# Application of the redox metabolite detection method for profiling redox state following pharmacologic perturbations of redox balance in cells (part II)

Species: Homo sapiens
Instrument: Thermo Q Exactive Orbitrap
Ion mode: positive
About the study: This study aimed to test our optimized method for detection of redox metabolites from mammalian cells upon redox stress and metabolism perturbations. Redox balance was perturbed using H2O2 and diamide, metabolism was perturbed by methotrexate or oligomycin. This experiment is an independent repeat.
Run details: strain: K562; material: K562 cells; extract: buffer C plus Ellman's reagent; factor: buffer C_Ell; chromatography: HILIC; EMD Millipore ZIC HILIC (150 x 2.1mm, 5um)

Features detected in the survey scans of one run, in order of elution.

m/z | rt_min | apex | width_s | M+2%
139.050 | 15.01 | 7.0e4 | 120 | -
90.091 | 15.01 | 5.2e4 | 37 | -
96.957 | 15.01 | 4.9e4 | 223 | -
358.201 | 15.01 | 4.8e4 | 15 | -
218.984 | 15.04 | 1.1e5 | 160 | -
217.950 | 15.04 | 8.8e4 | 212 | -
203.183 | 15.04 | 8.8e4 | 258 | -
621.568 | 15.04 | 7.6e4 | 9 | -
358.233 | 15.04 | 4.8e4 | 217 | -
200.184 | 15.04 | 4.6e4 | 37 | -
262.906 | 15.08 | 8.9e4 | 83 | -
198.905 | 15.08 | 7.1e4 | 217 | -
779.427 | 15.08 | 6.5e4 | 24 | -
150.027 | 15.08 | 6.1e4 | 258 | -
538.163 | 15.08 | 5.1e4 | 252 | -
428.275 | 15.15 | 8.5e4 | 258 | -
177.039 | 15.19 | 8.7e4 | 175 | -
139.018 | 15.19 | 7.8e4 | 53 | -
142.948 | 15.22 | 3.4e5 | 247 | -
244.190 | 15.22 | 8.3e4 | 212 | -
621.569 | 15.22 | 7.4e4 | 15 | -
621.193 | 15.30 | 4.6e4 | 13 | -
621.318 | 15.37 | 9.1e4 | 26 | -
714.726 | 15.41 | 1.4e5 | 9 | -
710.220 | 15.41 | 1.4e5 | 13 | -
151.096 | 15.41 | 9.8e4 | 271 | -
172.133 | 15.41 | 5.8e4 | 79 | -
779.700 | 15.44 | 6.5e4 | 9 | -
177.091 | 15.44 | 4.9e4 | 61 | -
447.346 | 15.44 | 4.6e4 | 136 | -
714.809 | 15.48 | 6.8e4 | 9 | -
125.036 | 15.48 | 5.0e4 | 219 | -
201.973 | 15.55 | 4.9e4 | 131 | -
123.040 | 15.59 | 1.7e5 | 258 | -
239.932 | 15.59 | 5.6e4 | 61 | -
430.001 | 15.63 | 7.1e4 | 24 | -
285.200 | 15.63 | 6.9e4 | 243 | -
621.568 | 15.63 | 6.2e4 | 15 | -
212.106 | 15.63 | 4.6e4 | 33 | -
710.363 | 15.81 | 7.0e4 | 31 | -
367.005 | 15.81 | 6.6e4 | 39 | -
259.956 | 15.84 | 4.5e4 | 186 | -
376.892 | 15.88 | 6.5e4 | 228 | -
212.084 | 15.88 | 4.6e4 | 33 | -
225.196 | 15.99 | 4.7e4 | 96 | -
163.075 | 16.03 | 7.4e4 | 269 | -
139.018 | 16.06 | 7.2e4 | 48 | -
124.087 | 16.17 | 6.5e5 | 158 | -
621.568 | 16.17 | 5.6e4 | 15 | -
144.138 | 16.17 | 5.1e4 | 44 | -
710.363 | 16.21 | 4.7e4 | 15 | -
621.443 | 16.25 | 8.5e4 | 13 | -
352.259 | 16.25 | 5.2e4 | 42 | -
367.182 | 16.32 | 1.1e5 | 79 | -
621.193 | 16.32 | 5.6e4 | 9 | -
298.914 | 16.32 | 5.3e4 | 221 | -
152.128 | 16.36 | 5.9e4 | 252 | -
261.242 | 16.36 | 4.7e4 | 166 | -
219.195 | 16.36 | 4.7e4 | 68 | -
128.107 | 16.36 | 4.5e4 | 184 | -
178.969 | 16.39 | 4.5e4 | 39 | -
270.148 | 16.43 | 6.1e4 | 44 | -
684.201 | 16.43 | 5.5e4 | 96 | -
200.184 | 16.43 | 4.5e4 | 145 | -
621.192 | 16.47 | 5.7e4 | 11 | -
277.967 | 16.47 | 4.7e4 | 166 | -
257.967 | 16.50 | 6.0e4 | 206 | -
139.112 | 16.50 | 5.2e4 | 204 | -
221.017 | 16.57 | 6.6e4 | 210 | -
241.154 | 16.72 | 1.1e5 | 278 | -
155.118 | 16.72 | 4.7e4 | 206 | -
203.993 | 16.72 | 4.7e4 | 136 | -
282.221 | 16.76 | 5.0e4 | 180 | -
709.791 | 16.87 | 8.2e4 | 11 | -
621.193 | 16.98 | 6.9e4 | 15 | -
155.107 | 17.01 | 6.3e4 | 263 | -
158.165 | 17.05 | 7.4e5 | 96 | -
154.044 | 17.05 | 2.3e5 | 519 | -
180.003 | 17.05 | 7.8e4 | 125 | -
146.165 | 17.05 | 7.6e4 | 162 | -
139.018 | 17.05 | 6.1e4 | 24 | -
256.983 | 17.05 | 4.6e4 | 169 | -
274.944 | 17.09 | 7.0e4 | 208 | -
141.091 | 17.12 | 6.1e4 | 265 | -
199.990 | 17.16 | 7.6e4 | 180 | -
162.076 | 17.20 | 7.7e4 | 269 | -
374.903 | 17.20 | 5.2e4 | 153 | -
273.960 | 17.23 | 8.1e4 | 215 | -
174.001 | 17.23 | 6.9e4 | 171 | -
195.088 | 17.23 | 5.9e4 | 199 | -
155.990 | 17.23 | 5.7e4 | 160 | -
467.694 | 17.23 | 4.9e4 | 13 | -
257.153 | 17.27 | 6.5e4 | 24 | -
448.363 | 17.27 | 5.1e4 | 107 | -
212.084 | 17.27 | 4.8e4 | 33 | -
287.221 | 17.27 | 4.5e4 | 79 | -
139.018 | 17.34 | 6.7e4 | 11 | -
291.639 | 17.38 | 6.3e4 | 77 | -
197.017 | 17.41 | 1.4e5 | 210 | -
198.001 | 17.45 | 1.8e5 | 215 | -
621.443 | 17.45 | 6.8e4 | 18 | -
621.193 | 17.45 | 6.1e4 | 11 | -
250.188 | 17.45 | 4.9e4 | 219 | -
158.096 | 17.49 | 1.1e5 | 282 | -
233.967 | 17.49 | 7.2e4 | 184 | -
219.971 | 17.49 | 6.3e4 | 134 | -
167.107 | 17.49 | 5.6e4 | 247 | -
193.143 | 17.49 | 5.0e4 | 252 | -
684.201 | 17.49 | 4.6e4 | 123 | -
139.017 | 17.52 | 4.8e4 | 9 | -
164.067 | 17.56 | 4.9e4 | 232 | -
143.040 | 17.60 | 5.0e5 | 230 | -
169.122 | 17.60 | 6.2e4 | 256 | -
156.003 | 17.60 | 5.0e4 | 109 | -
758.220 | 17.60 | 5.0e4 | 193 | -
297.960 | 17.63 | 8.1e4 | 219 | -
278.928 | 17.63 | 5.9e4 | 101 | -
291.640 | 17.63 | 5.1e4 | 11 | -
164.103 | 17.63 | 5.1e4 | 39 | -
139.050 | 17.67 | 5.2e4 | 77 | -
171.100 | 17.67 | 4.9e4 | 59 | -
179.990 | 17.71 | 7.9e4 | 223 | -
296.926 | 17.74 | 1.4e5 | 210 | -
174.947 | 17.74 | 6.8e4 | 160 | -
459.190 | 17.78 | 4.5e4 | 83 | -
219.983 | 17.82 | 1.1e5 | 193 | -
458.689 | 17.85 | 1.1e5 | 79 | -
139.018 | 17.85 | 6.9e4 | 35 | -
213.160 | 17.85 | 5.5e4 | 260 | -
212.084 | 17.89 | 5.0e4 | 59 | -
399.346 | 17.89 | 4.5e4 | 234 | -
758.220 | 17.89 | 4.5e4 | 55 | -
214.939 | 17.93 | 5.4e4 | 114 | -
125.096 | 17.96 | 4.6e4 | 142 | -
165.087 | 18.04 | 9.0e4 | 42 | -
150.112 | 18.04 | 8.8e4 | 256 | -
220.938 | 18.04 | 5.6e4 | 215 | -
291.639 | 18.04 | 4.6e4 | 26 | -
128.953 | 18.18 | 6.5e5 | 53 | -
120.024 | 18.18 | 1.3e5 | 162 | -
102.013 | 18.18 | 1.0e5 | 226 | -
178.969 | 18.18 | 6.6e4 | 116 | -
215.973 | 18.18 | 6.5e4 | 147 | -
196.967 | 18.18 | 6.3e4 | 127 | -
362.897 | 18.22 | 7.8e4 | 77 | -
709.933 | 18.25 | 8.5e4 | 22 | -
182.165 | 18.25 | 5.7e4 | 81 | -
621.443 | 18.29 | 5.2e4 | 13 | -
125.107 | 18.33 | 5.3e4 | 177 | -
144.175 | 18.33 | 4.6e4 | 35 | -
119.040 | 18.36 | 8.5e4 | 180 | -
143.107 | 18.40 | 5.7e4 | 250 | -
162.929 | 18.44 | 1.2e5 | 262 | -
181.939 | 18.44 | 1.1e5 | 24 | -
200.951 | 18.44 | 9.3e4 | 55 | -
198.962 | 18.44 | 4.9e4 | 123 | -
157.133 | 18.47 | 2.0e5 | 168 | -
184.181 | 18.47 | 1.4e5 | 195 | -
185.165 | 18.47 | 6.1e4 | 133 | -
291.639 | 18.47 | 4.5e4 | 13 | -
218.949 | 18.51 | 2.0e5 | 149 | -
284.920 | 18.51 | 6.7e4 | 44 | -
124.087 | 18.55 | 5.6e5 | 150 | -
140.971 | 18.55 | 4.4e5 | 72 | -
180.964 | 18.55 | 3.4e5 | 60 | -
164.930 | 18.55 | 2.8e5 | 63 | -
202.921 | 18.55 | 2.2e5 | 80 | -
186.912 | 18.55 | 2.2e5 | 32 | -
186.944 | 18.55 | 1.1e5 | 46 | -
709.932 | 18.55 | 8.2e4 | 18 | -
136.950 | 18.55 | 7.2e4 | 243 | -
144.927 | 18.55 | 5.9e4 | 52 | -
224.909 | 18.55 | 5.2e4 | 39 | -
226.904 | 18.58 | 2.0e5 | 47 | -
308.885 | 18.58 | 1.5e5 | 13 | -
266.896 | 18.58 | 1.5e5 | 17 | -
206.943 | 18.58 | 1.2e5 | 24 | -
374.857 | 18.58 | 1.2e5 | 20 | -
414.849 | 18.58 | 1.1e5 | 17 | -
292.908 | 18.58 | 7.4e4 | 22 | -
226.936 | 18.58 | 7.1e4 | 17 | -
398.840 | 18.58 | 6.0e4 | 9 | -
250.051 | 18.58 | 5.9e4 | 13 | -
480.821 | 18.58 | 5.0e4 | 11 | -
358.879 | 18.58 | 4.9e4 | 9 | -
444.851 | 18.62 | 1.0e5 | 19 | -
418.871 | 18.62 | 9.8e4 | 17 | -
524.836 | 18.62 | 9.0e4 | 9 | -
332.868 | 18.62 | 8.7e4 | 20 | -
546.794 | 18.62 | 8.2e4 | 9 | -
590.808 | 18.62 | 7.7e4 | 11 | -
482.823 | 18.62 | 6.4e4 | 11 | -
550.815 | 18.62 | 6.3e4 | 11 | -
176.122 | 18.62 | 6.1e4 | 15 | -
398.872 | 18.62 | 5.0e4 | 11 | -
200.184 | 18.62 | 4.7e4 | 42 | -
551.813 | 18.66 | 9.1e4 | 11 | -
531.816 | 18.66 | 8.7e4 | 9 | -
584.799 | 18.66 | 8.4e4 | 9 | -
626.788 | 18.66 | 4.8e4 | 9 | -
